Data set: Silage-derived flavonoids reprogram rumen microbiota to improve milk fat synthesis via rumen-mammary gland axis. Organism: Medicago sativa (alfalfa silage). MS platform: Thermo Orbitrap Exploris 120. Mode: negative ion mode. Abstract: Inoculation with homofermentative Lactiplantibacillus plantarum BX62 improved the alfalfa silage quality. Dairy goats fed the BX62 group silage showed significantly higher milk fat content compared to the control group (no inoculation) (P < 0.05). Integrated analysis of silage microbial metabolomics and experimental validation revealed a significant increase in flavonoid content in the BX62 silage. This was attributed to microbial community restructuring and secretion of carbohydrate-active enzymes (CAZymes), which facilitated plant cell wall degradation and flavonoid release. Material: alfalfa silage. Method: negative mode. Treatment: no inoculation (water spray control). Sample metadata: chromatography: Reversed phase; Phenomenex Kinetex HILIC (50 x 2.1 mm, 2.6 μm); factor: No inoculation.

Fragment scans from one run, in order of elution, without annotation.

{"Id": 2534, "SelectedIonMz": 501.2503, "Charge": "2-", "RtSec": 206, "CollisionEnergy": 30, "peaks": {"104.8345": 5, "104.9460": 3, "113.0238": 10, "119.0349": 1, "131.0349": 2, "145.0295": 1, "157.0141": 3, "175.0229": 2, "175.0407": 2, "284.0312": 6, "285.0377": 3, "299.0546": 29, "300.0591": 4, "314.0405": 2, "329.0639": 9, "330.0694": 2, "333.0469": 3, "341.1020": 2, "351.0567": 5, "509.0767": 4, "510.0826": 1, "527.0884": 2, "811.4342": 1, "943.4857": 100, "944.4896": 62, "944.7397": 1, "945.4906": 16, "946.4987": 3}}

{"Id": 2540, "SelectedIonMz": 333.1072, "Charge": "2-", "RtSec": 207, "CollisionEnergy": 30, "peaks": {"87.0083": 12, "109.0290": 8, "151.0027": 11, "152.0108": 85, "153.0171": 9, "161.1330": 13, "184.1126": 8, "201.1126": 9, "202.1224": 11, "208.0475": 9, "217.0735": 20, "241.0975": 12, "246.1123": 55, "253.0974": 9, "259.1079": 13, "271.1075": 78, "289.1170": 12, "301.0296": 9, "317.0238": 26, "318.0263": 14, "333.1071": 52, "399.0911": 75, "400.0943": 12, "417.1019": 100, "418.1046": 18, "579.2062": 15, "607.2008": 32, "608.2040": 10}}

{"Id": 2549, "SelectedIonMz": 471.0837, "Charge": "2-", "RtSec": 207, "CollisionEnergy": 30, "peaks": {"99.0084": 4, "101.0241": 2, "103.0033": 1, "113.0240": 15, "115.0024": 1, "119.0498": 2, "131.0344": 2, "145.0289": 7, "157.0135": 3, "163.0392": 5, "175.0238": 3, "193.0343": 7, "269.0442": 100, "270.0475": 15, "271.0497": 1, "285.0396": 1, "351.0550": 9, "352.0590": 1, "353.1374": 1, "465.0847": 2, "497.0893": 1, "509.0755": 12, "510.0818": 2, "527.0859": 6, "673.1231": 5, "674.1257": 1, "811.4440": 4, "812.4496": 2}}

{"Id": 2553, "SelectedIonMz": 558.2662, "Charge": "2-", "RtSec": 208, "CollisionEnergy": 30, "peaks": {"119.0344": 1, "131.0347": 2, "139.0030": 1, "143.0343": 2, "161.0445": 1, "163.0604": 2, "205.0707": 4, "454.2350": 1, "485.2369": 2, "485.7388": 1, "527.2625": 1, "549.2606": 3, "549.7632": 2, "558.2654": 100, "615.3863": 3, "616.3922": 1, "633.3964": 3, "634.4062": 1, "715.4026": 2, "747.4281": 4, "748.4319": 2, "791.4188": 5, "792.4221": 2, "891.4655": 2, "953.4706": 7, "954.4747": 4, "955.4778": 1, "1059.5277": 2}}

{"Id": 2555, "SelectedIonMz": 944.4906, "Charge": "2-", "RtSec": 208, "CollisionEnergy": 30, "peaks": {"157.0135": 2, "161.0448": 1, "509.0730": 1, "527.0919": 1, "605.4067": 1, "673.1240": 1, "674.1283": 1, "763.4226": 1, "764.4265": 1, "942.9832": 1, "944.4875": 100}}

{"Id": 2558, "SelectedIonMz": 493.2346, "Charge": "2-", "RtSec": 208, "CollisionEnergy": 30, "peaks": {"113.0240": 6, "115.0395": 2, "119.0344": 2, "131.0348": 2, "143.0344": 3, "163.0603": 3, "205.0707": 5, "329.0653": 4, "455.3134": 3, "462.2340": 6, "462.7350": 3, "473.3247": 5, "478.2288": 32, "478.7305": 17, "479.2309": 4, "484.2283": 4, "485.3248": 2, "493.2337": 100, "503.3344": 2, "555.3290": 2, "587.3560": 6, "588.3574": 2, "617.3652": 3, "631.3445": 9, "632.3499": 3, "661.3533": 3, "779.4166": 8, "780.4226": 3}}

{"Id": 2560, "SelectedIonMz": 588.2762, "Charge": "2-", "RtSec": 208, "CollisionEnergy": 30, "peaks": {"124.1746": 5, "124.3981": 4, "131.0348": 4, "143.0345": 7, "157.0138": 4, "161.0450": 4, "163.0403": 3, "163.0613": 5, "205.0698": 7, "267.0723": 7, "269.0451": 4, "285.0391": 52, "286.0427": 24, "299.0550": 9, "301.0341": 4, "329.0649": 13, "420.2066": 9, "486.2445": 5, "509.0749": 3, "517.1921": 3, "559.2782": 7, "937.4740": 4, "955.4829": 3, "957.5021": 9, "1117.5367": 100, "1118.5409": 58, "1119.5511": 86, "1119.8719": 3}}

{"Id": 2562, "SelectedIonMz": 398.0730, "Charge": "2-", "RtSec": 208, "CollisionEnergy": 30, "peaks": {"85.0292": 3, "95.0136": 1, "99.0083": 8, "113.0239": 11, "119.0497": 3, "134.0368": 8, "145.0286": 2, "149.0602": 2, "157.0138": 1, "163.0393": 7, "175.0236": 4, "175.0397": 3, "193.0500": 29, "194.0537": 2, "223.1329": 11, "267.1228": 4, "269.0442": 100, "270.0477": 14, "271.0470": 2, "283.0597": 2, "284.0311": 5, "285.0377": 2, "299.0546": 17, "300.0579": 3, "333.0445": 8, "351.0554": 4, "427.0649": 1, "527.1024": 4}}

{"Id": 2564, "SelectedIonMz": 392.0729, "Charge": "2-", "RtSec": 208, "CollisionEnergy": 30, "peaks": {"85.0293": 10, "87.0085": 2, "99.0084": 33, "101.0242": 2, "113.0239": 13, "115.0033": 2, "117.0188": 3, "120.0121": 2, "121.0290": 64, "122.0325": 4, "129.0190": 3, "134.0470": 2, "157.0134": 4, "175.0238": 4, "233.1206": 2, "269.0442": 5, "285.0390": 3, "299.0185": 9, "309.0598": 2, "314.0418": 31, "315.0460": 6, "329.0651": 100, "330.0686": 16, "331.0555": 3, "333.0454": 6, "472.0633": 3, "487.0858": 9, "488.0863": 2}}

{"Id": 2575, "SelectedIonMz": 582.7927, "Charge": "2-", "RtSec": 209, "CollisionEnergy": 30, "peaks": {"122.7323": 5, "122.8436": 3, "131.0340": 1, "143.0341": 2, "145.0289": 3, "157.0135": 1, "161.0446": 1, "163.0600": 2, "205.0702": 3, "316.1663": 2, "342.1442": 10, "343.1456": 2, "462.2013": 14, "463.2040": 4, "778.4468": 1, "958.5134": 1, "1086.5477": 2, "1087.5499": 1, "1103.5676": 5, "1104.5616": 100, "1105.5637": 61, "1106.5649": 18, "1107.5641": 4}}

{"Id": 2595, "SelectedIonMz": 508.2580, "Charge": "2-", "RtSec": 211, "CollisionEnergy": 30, "peaks": {"106.3920": 4, "106.5028": 2, "113.0241": 8, "119.0348": 4, "131.0346": 3, "157.0134": 2, "161.0445": 2, "163.0615": 2, "193.0348": 1, "205.0705": 1, "259.0408": 1, "329.0645": 1, "339.1796": 10, "339.6824": 4, "448.2242": 3, "455.3139": 20, "456.3169": 7, "478.2318": 2, "478.7234": 1, "484.6575": 1, "532.6030": 1, "679.3679": 2, "777.4318": 2, "957.5014": 100, "958.2531": 1, "958.5046": 52, "959.5089": 15, "960.5046": 3}}

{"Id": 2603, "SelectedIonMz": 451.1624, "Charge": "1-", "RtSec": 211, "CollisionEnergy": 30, "peaks": {"89.0240": 1, "96.9596": 12, "142.0505": 1, "269.0441": 1, "451.1613": 100}}

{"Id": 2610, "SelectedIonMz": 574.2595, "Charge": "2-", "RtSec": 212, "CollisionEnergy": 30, "peaks": {"131.0344": 19, "143.0344": 9, "145.0506": 13, "187.0605": 7, "205.0717": 8, "245.0929": 8, "269.0459": 12, "277.0922": 10, "285.0394": 9, "299.0563": 9, "329.0656": 18, "337.1117": 25, "339.1806": 8, "409.1323": 7, "455.3144": 100, "456.3171": 27, "544.2521": 55, "544.7553": 27, "545.2559": 7, "574.2658": 29, "679.3655": 14, "818.4016": 7, "865.4511": 15, "1087.5337": 6, "1089.5425": 80, "1090.5475": 44, "1091.5470": 8, "1103.5604": 11}}

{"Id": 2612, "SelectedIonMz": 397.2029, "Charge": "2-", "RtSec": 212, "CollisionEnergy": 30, "peaks": {"85.0292": 8, "87.0086": 1, "89.0241": 15, "95.0137": 1, "99.0085": 1, "101.0241": 2, "113.0240": 8, "116.0111": 2, "119.0343": 1, "129.0188": 1, "131.0342": 1, "149.0450": 2, "157.0133": 2, "175.0238": 1, "193.0503": 1, "269.0444": 3, "388.1972": 1, "397.2029": 100, "469.3296": 1, "600.3624": 1, "619.3825": 8, "620.3860": 3, "645.3613": 19, "646.3656": 7, "647.3711": 1, "665.3895": 1, "719.3976": 1}}

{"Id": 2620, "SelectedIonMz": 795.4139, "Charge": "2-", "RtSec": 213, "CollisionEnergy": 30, "peaks": {"157.0133": 1, "175.0239": 1, "619.3813": 3, "620.3862": 1, "645.3609": 1, "719.3951": 1, "795.4122": 100, "797.4231": 2}}

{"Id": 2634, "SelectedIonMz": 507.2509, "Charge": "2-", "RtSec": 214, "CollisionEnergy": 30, "peaks": {"106.3916": 4, "113.0240": 7, "283.0230": 9, "284.0311": 24, "285.0384": 13, "299.0169": 4, "313.0339": 8, "314.0412": 9, "315.0505": 5, "375.2735": 4, "397.2018": 6, "413.2171": 7, "455.3155": 3, "463.1010": 18, "464.1037": 3, "470.2312": 18, "470.7335": 9, "486.2444": 100, "486.7461": 51, "487.2474": 10, "795.4150": 8, "796.4180": 4, "827.4401": 6, "828.4503": 3, "925.4760": 7, "955.4872": 14, "956.4912": 7, "957.5016": 74}}

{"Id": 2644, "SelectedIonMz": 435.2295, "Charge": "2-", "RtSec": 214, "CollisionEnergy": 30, "peaks": {"96.9600": 3, "99.0085": 3, "101.0241": 2, "113.0238": 16, "152.9944": 1, "157.0141": 2, "175.0239": 1, "185.1181": 4, "247.1364": 1, "249.0604": 16, "267.0720": 2, "269.0452": 4, "285.0401": 2, "309.0827": 5, "316.1789": 4, "316.6770": 2, "332.1903": 13, "332.6923": 4, "375.0507": 1, "405.2175": 8, "405.7198": 3, "417.1764": 2, "489.3554": 2, "649.3951": 3, "665.3875": 2, "811.4447": 100, "812.4470": 48, "813.4531": 9}}

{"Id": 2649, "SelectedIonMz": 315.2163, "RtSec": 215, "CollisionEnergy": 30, "peaks": {"59.0135": 2, "165.9901": 6, "181.0131": 1, "216.0419": 1, "243.1224": 1, "244.0365": 1, "255.0285": 1, "256.0362": 2, "272.0314": 5, "300.0260": 100, "301.0297": 13}}

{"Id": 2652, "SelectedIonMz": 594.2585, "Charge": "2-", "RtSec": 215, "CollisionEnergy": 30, "peaks": {"131.0343": 2, "149.0450": 2, "205.0712": 2, "247.0813": 1, "357.0958": 1, "447.2299": 2, "478.2285": 2, "520.2568": 4, "520.7595": 3, "542.2521": 5, "542.7543": 3, "551.2574": 8, "551.7593": 3, "552.2614": 1, "563.2560": 2, "572.2625": 100, "572.7638": 62, "573.2654": 13, "601.3756": 3, "619.3808": 3, "733.4113": 3, "734.4120": 1, "777.4041": 5, "778.4122": 2, "935.4666": 2, "953.4750": 2, "995.4807": 9, "996.4839": 5}}

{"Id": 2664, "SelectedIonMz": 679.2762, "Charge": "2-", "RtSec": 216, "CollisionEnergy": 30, "peaks": {"152.0108": 2, "157.0141": 1, "163.0395": 2, "175.0224": 2, "183.6207": 1, "193.0507": 2, "205.0709": 3, "228.4857": 2, "228.5102": 2, "284.0314": 30, "285.0361": 5, "299.0547": 100, "300.0197": 2, "300.0575": 13, "329.0646": 5, "397.7089": 1, "486.2445": 18, "486.7456": 8, "487.2498": 2, "503.3326": 2, "973.4862": 3, "1015.5071": 51, "1015.7768": 2, "1016.5089": 24, "1017.5109": 5, "1059.4974": 5, "1060.4994": 2, "1297.0244": 1}}

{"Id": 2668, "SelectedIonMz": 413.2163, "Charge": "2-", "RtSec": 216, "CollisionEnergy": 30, "peaks": {"87.0449": 5, "89.0241": 4, "99.0085": 2, "101.0241": 5, "113.0240": 5, "119.0345": 2, "382.1978": 13, "382.6995": 6, "384.2373": 2, "397.2031": 58, "397.7048": 26, "398.2066": 5, "403.2033": 4, "403.7054": 2, "404.2102": 2, "413.2143": 100, "571.3619": 2, "603.3544": 2, "615.3494": 2, "617.3672": 2, "618.3699": 2, "647.3770": 2, "695.3607": 4, "696.3659": 2, "707.3613": 5, "708.3674": 2, "765.4009": 3, "766.4086": 2}}

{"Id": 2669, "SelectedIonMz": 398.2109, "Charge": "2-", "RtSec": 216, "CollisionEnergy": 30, "peaks": {"85.0292": 14, "87.0449": 5, "88.0401": 53, "89.0241": 13, "99.0085": 4, "101.0241": 3, "113.0239": 9, "152.0108": 4, "193.0502": 6, "223.1332": 17, "267.1228": 7, "269.0445": 19, "367.1926": 24, "367.6946": 11, "374.2012": 3, "382.1978": 85, "382.6995": 36, "383.2018": 7, "388.1963": 7, "389.2046": 4, "398.2077": 100, "645.3600": 4, "646.3680": 4, "647.3736": 3, "665.3519": 7, "666.3613": 3, "677.3521": 4, "735.3918": 5}}

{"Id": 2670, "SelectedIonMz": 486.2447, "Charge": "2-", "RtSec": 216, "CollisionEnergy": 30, "peaks": {"113.0240": 8, "131.0345": 3, "143.0347": 2, "157.0135": 2, "163.0604": 2, "193.0335": 3, "205.0705": 3, "269.0443": 11, "346.1691": 7, "346.6706": 6, "382.2007": 2, "397.2028": 10, "397.7048": 4, "413.2162": 8, "413.7178": 4, "455.3143": 4, "456.3164": 2, "470.2317": 27, "470.7333": 15, "471.2350": 4, "477.2395": 3, "486.2445": 100, "647.3781": 2, "795.4134": 13, "796.4167": 5, "809.4291": 2, "827.4401": 7, "828.4412": 3}}

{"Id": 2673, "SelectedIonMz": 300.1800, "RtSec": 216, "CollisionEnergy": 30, "peaks": {"130.0871": 2, "151.0035": 2, "256.0372": 4, "257.0401": 3, "284.0315": 69, "285.0348": 100, "286.0373": 12, "300.1776": 5}}

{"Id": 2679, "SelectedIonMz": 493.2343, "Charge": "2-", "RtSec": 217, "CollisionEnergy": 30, "peaks": {"113.0240": 4, "131.0342": 2, "143.0343": 2, "163.0605": 3, "205.0712": 3, "298.0470": 7, "312.0632": 2, "389.2056": 2, "420.2047": 2, "449.1220": 14, "450.1243": 3, "462.2348": 2, "484.2294": 3, "484.7293": 2, "485.3237": 6, "486.3282": 2, "493.2340": 100, "503.3352": 6, "504.3372": 2, "585.3409": 3, "599.3553": 2, "617.3665": 7, "618.3710": 3, "635.3742": 2, "661.3562": 10, "662.3585": 3, "761.4053": 2, "841.4233": 1}}

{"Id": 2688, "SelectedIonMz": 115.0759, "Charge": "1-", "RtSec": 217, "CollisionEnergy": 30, "peaks": {"114.0556": 6, "114.9337": 1, "115.0759": 100, "115.0972": 1}}

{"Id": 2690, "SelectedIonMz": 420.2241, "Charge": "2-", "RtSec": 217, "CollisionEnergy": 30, "peaks": {"89.0241": 18, "96.9598": 30, "99.0086": 9, "101.0240": 17, "113.0241": 19, "119.0345": 9, "121.1018": 11, "171.1388": 11, "187.1342": 9, "201.1484": 37, "247.1363": 22, "283.0247": 24, "284.0310": 16, "285.0406": 14, "289.1810": 10, "359.2781": 100, "360.2826": 40, "361.2934": 19, "376.1748": 9, "377.0639": 15, "388.1986": 12, "503.3350": 10, "585.3438": 7, "617.3654": 14, "661.3572": 19, "665.3840": 8, "781.4369": 52, "782.4409": 16}}

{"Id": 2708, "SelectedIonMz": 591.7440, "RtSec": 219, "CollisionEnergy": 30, "peaks": {"71.0136": 2, "75.0086": 2, "85.0290": 3, "89.0238": 3, "101.0239": 3, "113.0239": 3, "269.0443": 100, "270.0474": 17, "271.0486": 2, "284.0317": 2, "285.0393": 6, "413.2153": 5, "413.7160": 3, "447.2213": 1, "489.1019": 2}}

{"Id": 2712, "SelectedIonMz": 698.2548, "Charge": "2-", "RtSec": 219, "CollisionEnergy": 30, "peaks": {"267.0288": 1, "269.0443": 75, "270.0478": 10, "285.0392": 76, "285.0703": 1, "286.0428": 11, "429.0942": 1, "585.3393": 1, "661.3569": 6, "662.3604": 2, "779.4188": 5, "780.4239": 2, "797.4266": 1, "839.3931": 1, "841.4182": 100, "842.4216": 41, "843.4268": 6}}

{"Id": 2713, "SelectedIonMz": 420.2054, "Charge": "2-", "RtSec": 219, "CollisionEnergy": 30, "peaks": {"89.0241": 3, "99.0084": 2, "101.0240": 5, "113.0240": 4, "119.0344": 2, "247.1361": 3, "330.1749": 1, "359.2768": 2, "360.2810": 1, "376.1757": 1, "420.2055": 100, "455.3125": 1, "485.3245": 5, "486.3257": 1, "503.3356": 6, "504.3382": 1, "545.3455": 1, "585.3401": 4, "586.3419": 1, "599.3600": 2, "617.3669": 5, "618.3710": 2, "635.3746": 1, "661.3551": 7, "662.3565": 3, "695.3541": 2, "745.3781": 1, "761.4118": 2}}

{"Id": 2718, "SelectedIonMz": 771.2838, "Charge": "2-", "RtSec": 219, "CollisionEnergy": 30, "peaks": {"151.0031": 2, "249.0607": 3, "267.0290": 2, "269.0442": 94, "270.0477": 9, "285.0391": 87, "286.0424": 11, "299.0546": 9, "314.0407": 2, "329.0654": 12, "333.0436": 4, "417.1026": 2, "442.1104": 2, "471.0744": 2, "489.0802": 3, "503.3323": 2, "633.1039": 4, "661.3563": 12, "662.3588": 3, "779.4197": 2, "925.4775": 9, "926.4812": 5, "969.4639": 3, "985.4557": 3, "986.4655": 2, "987.4753": 100, "988.4777": 44, "989.4813": 8}}

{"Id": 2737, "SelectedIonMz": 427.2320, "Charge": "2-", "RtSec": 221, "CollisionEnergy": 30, "peaks": {"96.9600": 26, "99.0081": 9, "113.0239": 14, "114.0562": 3, "116.0713": 5, "116.9284": 4, "118.0506": 3, "120.0123": 4, "171.1024": 5, "175.0238": 3, "209.1175": 5, "256.9970": 7, "268.0366": 9, "269.0434": 15, "285.0375": 3, "323.1675": 4, "327.2160": 23, "329.0662": 6, "331.9980": 9, "341.1791": 7, "347.0208": 28, "348.0274": 3, "367.1065": 5, "384.2375": 78, "384.2999": 3, "795.4498": 100, "796.4521": 40, "797.4601": 10}}

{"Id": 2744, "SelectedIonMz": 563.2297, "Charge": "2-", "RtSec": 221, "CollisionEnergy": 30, "peaks": {"128.0350": 2, "137.0239": 8, "151.0033": 1, "165.0549": 1, "257.0443": 1, "269.0442": 2, "285.0392": 100, "286.0422": 14, "287.0433": 2, "384.1795": 1, "402.1898": 4, "425.1086": 1, "446.1765": 1, "448.0298": 1, "503.3333": 3, "519.2421": 1, "548.0349": 1, "585.3409": 1, "617.3644": 2, "661.3572": 6, "662.3597": 3, "779.4192": 5, "780.4310": 2, "839.3835": 2, "841.4188": 54, "841.6240": 2, "842.4227": 24, "843.4251": 4}}

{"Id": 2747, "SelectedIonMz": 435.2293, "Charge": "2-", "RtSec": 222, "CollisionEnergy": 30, "peaks": {"96.9599": 10, "99.0085": 2, "101.0238": 3, "113.0238": 5, "115.0508": 1, "152.9954": 2, "161.0453": 1, "164.0715": 2, "225.1491": 1, "259.0137": 1, "269.0452": 2, "285.0037": 1, "285.0381": 1, "392.1577": 2, "405.2187": 2, "405.7215": 2, "413.2140": 1, "417.2242": 2, "649.3913": 6, "650.3893": 2, "809.4279": 6, "810.4355": 3, "811.4447": 100, "812.4481": 41, "813.4491": 9}}

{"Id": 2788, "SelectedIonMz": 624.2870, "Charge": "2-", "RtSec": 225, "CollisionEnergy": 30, "peaks": {"131.0344": 2, "137.0238": 1, "139.0029": 1, "143.0342": 1, "145.0503": 2, "152.0111": 1, "157.0137": 2, "175.0244": 1, "205.0698": 3, "247.0808": 3, "329.0650": 2, "399.0918": 1, "417.1029": 1, "449.3258": 3, "587.3972": 1, "619.4175": 2, "777.4417": 2, "895.5029": 2, "999.5131": 3, "1041.5603": 2, "1042.5494": 1, "1085.5496": 2, "1086.5518": 1, "1103.5503": 3, "1104.5566": 2, "1145.5684": 100, "1146.5721": 63, "1147.5731": 13}}

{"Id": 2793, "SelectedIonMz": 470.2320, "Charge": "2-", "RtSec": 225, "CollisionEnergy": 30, "peaks": {"99.0083": 2, "101.0241": 3, "113.0240": 5, "115.0398": 2, "131.0345": 4, "139.0033": 1, "143.0342": 3, "163.0601": 1, "205.0706": 4, "269.0444": 6, "397.2025": 2, "398.2074": 2, "439.3197": 4, "455.2272": 4, "461.2273": 4, "461.7285": 2, "470.2314": 100, "487.3402": 9, "488.3465": 2, "509.0739": 1, "569.3464": 3, "570.3472": 1, "601.3712": 10, "602.3739": 4, "619.3831": 2, "645.3611": 10, "646.3630": 4, "765.4023": 3}}

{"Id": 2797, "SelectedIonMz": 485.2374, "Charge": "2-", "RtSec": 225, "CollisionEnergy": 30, "peaks": {"113.0239": 5, "115.0395": 1, "119.0343": 1, "131.0342": 2, "143.0344": 3, "161.0448": 1, "163.0607": 3, "205.0708": 5, "241.0013": 7, "381.2068": 2, "412.2075": 2, "412.7098": 1, "439.3213": 2, "454.2375": 1, "469.3293": 4, "470.2307": 3, "470.3323": 2, "476.2313": 3, "476.7322": 2, "485.2357": 100, "487.3395": 8, "488.3428": 2, "569.3442": 2, "601.3714": 10, "602.3740": 3, "619.3796": 2, "645.3608": 13, "646.3651": 4}}

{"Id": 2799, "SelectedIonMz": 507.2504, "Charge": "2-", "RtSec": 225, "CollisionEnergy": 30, "peaks": {"113.0240": 7, "284.0321": 7, "285.0376": 5, "299.0178": 9, "300.0236": 4, "301.0326": 11, "313.0326": 9, "314.0418": 8, "315.0491": 12, "397.2027": 10, "397.7051": 5, "413.2160": 7, "413.7175": 4, "448.0780": 8, "463.1011": 63, "464.1044": 15, "470.2316": 20, "470.7322": 9, "477.2397": 5, "486.2441": 100, "486.7463": 50, "487.2467": 10, "507.2447": 7, "795.4135": 10, "827.4375": 7, "953.4752": 4, "955.4857": 12, "956.4822": 5}}

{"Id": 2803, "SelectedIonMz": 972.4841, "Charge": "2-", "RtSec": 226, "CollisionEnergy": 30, "peaks": {"157.0136": 1, "163.0603": 2, "205.0706": 3, "439.3191": 1, "469.3304": 1, "487.3395": 3, "488.3440": 1, "569.3466": 1, "601.3712": 4, "602.3749": 2, "619.3827": 1, "645.3606": 8, "646.3640": 5, "647.3685": 1, "745.4092": 1, "763.4226": 3, "764.4250": 2, "781.4359": 1, "825.4280": 1, "909.4799": 7, "910.4844": 6, "911.4814": 1, "927.4900": 1, "953.4702": 2, "954.4734": 2, "970.9507": 1, "972.4823": 100, "974.4857": 1}}

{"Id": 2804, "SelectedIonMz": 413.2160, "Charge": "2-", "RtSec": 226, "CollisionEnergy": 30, "peaks": {"87.0449": 4, "89.0240": 5, "99.0083": 3, "101.0240": 6, "102.0557": 2, "113.0241": 5, "115.0757": 2, "119.0343": 2, "120.0119": 2, "158.1178": 3, "211.1329": 4, "329.0650": 3, "382.1975": 14, "382.6994": 6, "397.2029": 54, "397.7046": 24, "398.2064": 4, "403.2032": 4, "403.7053": 2, "404.2080": 2, "413.2145": 100, "603.3533": 3, "615.3494": 2, "647.3777": 2, "695.3585": 4, "707.3622": 4, "708.3633": 2, "765.4026": 4}}

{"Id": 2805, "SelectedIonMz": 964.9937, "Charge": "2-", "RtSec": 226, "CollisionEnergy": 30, "peaks": {"157.0136": 2, "163.0603": 3, "205.0708": 5, "247.0810": 1, "327.2163": 4, "328.2202": 2, "487.3392": 2, "601.3708": 3, "631.3840": 2, "645.3614": 7, "646.3623": 3, "763.4265": 3, "764.4217": 1, "909.4802": 7, "910.4852": 3, "927.4905": 2, "928.4904": 3, "939.4940": 2, "953.4715": 2, "955.4926": 1, "957.5010": 100, "958.5037": 51, "959.5062": 14, "960.5044": 2, "971.4800": 98, "972.4825": 52, "973.4854": 14, "974.4880": 2}}

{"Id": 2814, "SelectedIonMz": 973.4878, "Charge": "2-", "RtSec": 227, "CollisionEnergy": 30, "peaks": {"157.0134": 2, "163.0603": 2, "205.0707": 4, "470.3321": 1, "487.3397": 2, "488.3439": 3, "570.3483": 1, "601.3703": 3, "602.3745": 5, "603.3783": 2, "620.3860": 1, "645.3603": 5, "646.3636": 11, "647.3676": 5, "763.4238": 2, "764.4266": 5, "765.4292": 3, "782.4368": 1, "909.4796": 1, "910.4838": 11, "911.4862": 7, "912.4908": 1, "928.4892": 1, "954.4741": 3, "955.4783": 2, "971.4871": 12, "973.4842": 100, "975.4849": 1}}

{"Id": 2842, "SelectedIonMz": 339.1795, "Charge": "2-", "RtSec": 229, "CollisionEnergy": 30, "peaks": {"75.0085": 11, "83.0499": 5, "85.0292": 10, "87.0085": 1, "89.0241": 2, "95.0135": 1, "99.0079": 1, "113.0240": 7, "116.0111": 3, "130.0868": 1, "157.0138": 2, "223.1325": 2, "251.1639": 2, "267.1240": 1, "303.1595": 1, "321.1667": 1, "330.1736": 1, "339.1795": 100, "503.3358": 25, "504.3391": 9, "505.3427": 1, "533.3114": 3, "534.3157": 1, "583.3275": 1, "599.3543": 2, "600.3581": 1, "603.3523": 4, "604.3539": 1}}

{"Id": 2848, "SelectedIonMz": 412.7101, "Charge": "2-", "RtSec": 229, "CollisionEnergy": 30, "peaks": {"87.0449": 4, "89.0241": 12, "99.0085": 5, "101.0240": 18, "113.0239": 12, "119.0345": 8, "382.1979": 13, "397.2028": 61, "397.7044": 16, "403.2015": 4, "412.7097": 100, "439.3200": 6, "469.3304": 11, "470.3351": 3, "487.3404": 16, "488.3431": 5, "569.3426": 9, "570.3500": 4, "601.3726": 15, "602.3749": 7, "603.3663": 3, "619.3832": 4, "645.3615": 23, "646.3636": 9, "647.3745": 4, "695.3594": 5, "707.3642": 4, "765.4031": 4}}

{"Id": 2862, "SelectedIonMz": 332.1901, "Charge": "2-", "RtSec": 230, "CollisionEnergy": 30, "peaks": {"75.0085": 7, "83.0502": 3, "85.0292": 8, "87.0448": 3, "113.0240": 6, "157.0134": 2, "213.1387": 2, "231.1494": 2, "301.1720": 26, "301.6737": 9, "307.1708": 2, "308.1792": 3, "316.1773": 89, "316.6790": 30, "317.1802": 5, "322.1772": 7, "322.6779": 2, "323.1850": 4, "332.1905": 100, "427.3206": 3, "457.3300": 6, "489.3549": 5, "490.3584": 2, "533.3098": 5, "534.3205": 2, "545.3099": 2, "546.3161": 3, "603.3531": 4}}

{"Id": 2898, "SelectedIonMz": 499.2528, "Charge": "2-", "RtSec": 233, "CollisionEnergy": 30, "peaks": {"106.3920": 3, "113.0239": 13, "115.0395": 3, "119.0347": 4, "131.0343": 4, "143.0345": 5, "145.0501": 3, "157.0134": 5, "163.0605": 3, "205.0707": 5, "455.3152": 5, "477.2388": 4, "478.2471": 100, "478.7485": 46, "479.2505": 11, "631.3832": 3, "793.4326": 6, "811.4449": 50, "812.4476": 21, "813.4496": 4, "853.4549": 42, "854.4578": 17, "855.4574": 4, "939.4910": 20, "940.4940": 9, "957.5020": 71, "958.5042": 34, "959.5056": 7}}

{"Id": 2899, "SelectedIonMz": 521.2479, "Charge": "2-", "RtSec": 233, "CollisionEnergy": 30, "peaks": {"113.0244": 40, "121.0292": 17, "152.0112": 48, "193.0508": 23, "240.8081": 14, "269.0441": 15, "285.0383": 18, "295.0821": 16, "296.1301": 14, "325.0733": 13, "329.0658": 20, "375.1981": 14, "399.0896": 49, "477.2292": 23, "478.2462": 100, "478.7498": 48, "487.2411": 15, "499.2483": 84, "499.7490": 30, "500.2497": 14, "501.2397": 57, "529.8040": 13, "800.6909": 16, "811.4512": 30, "837.7500": 14, "853.4546": 35, "957.5043": 76, "958.5195": 27}}

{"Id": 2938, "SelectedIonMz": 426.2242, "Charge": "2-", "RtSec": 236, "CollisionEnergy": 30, "peaks": {"90.1631": 4, "96.9602": 3, "99.0084": 9, "100.9332": 3, "101.0240": 6, "113.0240": 10, "116.0712": 62, "116.9279": 3, "117.0189": 4, "157.0142": 3, "209.1529": 5, "251.1640": 8, "278.1386": 4, "309.2051": 6, "327.2160": 30, "404.2106": 13, "404.7135": 6, "405.2178": 4, "408.2745": 12, "439.3172": 3, "762.4152": 6, "793.4333": 27, "794.4376": 11, "809.4268": 8, "810.4339": 3, "811.4445": 100, "812.4476": 41, "813.4518": 8}}

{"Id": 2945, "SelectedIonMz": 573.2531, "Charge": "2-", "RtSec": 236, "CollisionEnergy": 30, "peaks": {"131.0345": 48, "143.0345": 9, "145.0505": 7, "157.0140": 12, "163.0603": 24, "175.0239": 30, "193.0351": 12, "205.0711": 9, "247.0816": 7, "269.0440": 9, "325.0752": 19, "329.1675": 8, "337.1145": 9, "338.1734": 12, "404.1924": 100, "404.6943": 38, "439.3198": 89, "440.3237": 19, "543.2435": 46, "543.7449": 24, "571.3250": 13, "573.2510": 15, "615.3491": 27, "616.3535": 12, "809.3925": 62, "810.4020": 25, "1087.5479": 18, "1088.5474": 9}}

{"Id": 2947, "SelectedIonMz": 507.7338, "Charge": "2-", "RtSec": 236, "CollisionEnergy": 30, "peaks": {"113.0240": 31, "115.0398": 6, "131.0343": 27, "137.0242": 9, "143.0348": 5, "163.0603": 17, "193.0344": 48, "205.0717": 6, "247.0818": 5, "338.1720": 100, "338.6733": 44, "339.1755": 9, "439.3192": 51, "439.3902": 5, "440.3222": 17, "463.1022": 5, "477.2207": 38, "477.7237": 22, "478.2256": 5, "486.2469": 11, "486.7433": 8, "677.3506": 55, "678.3535": 23, "679.3528": 4, "749.3674": 5, "865.4114": 3, "955.4589": 9, "956.4588": 6}}

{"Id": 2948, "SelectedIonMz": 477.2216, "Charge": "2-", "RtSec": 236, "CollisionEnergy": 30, "peaks": {"101.0240": 9, "103.0033": 7, "103.0398": 3, "113.0240": 30, "115.0396": 5, "119.0342": 2, "131.0344": 24, "133.0135": 3, "143.0344": 6, "157.0134": 2, "163.0605": 12, "175.0239": 3, "193.0345": 39, "205.0707": 3, "247.0813": 3, "284.0306": 2, "338.1719": 100, "338.6734": 33, "339.1746": 6, "439.3197": 68, "440.3234": 18, "441.3260": 2, "501.3195": 4, "677.3511": 38, "678.3538": 13, "679.3569": 2, "749.3724": 3, "865.4196": 3}}
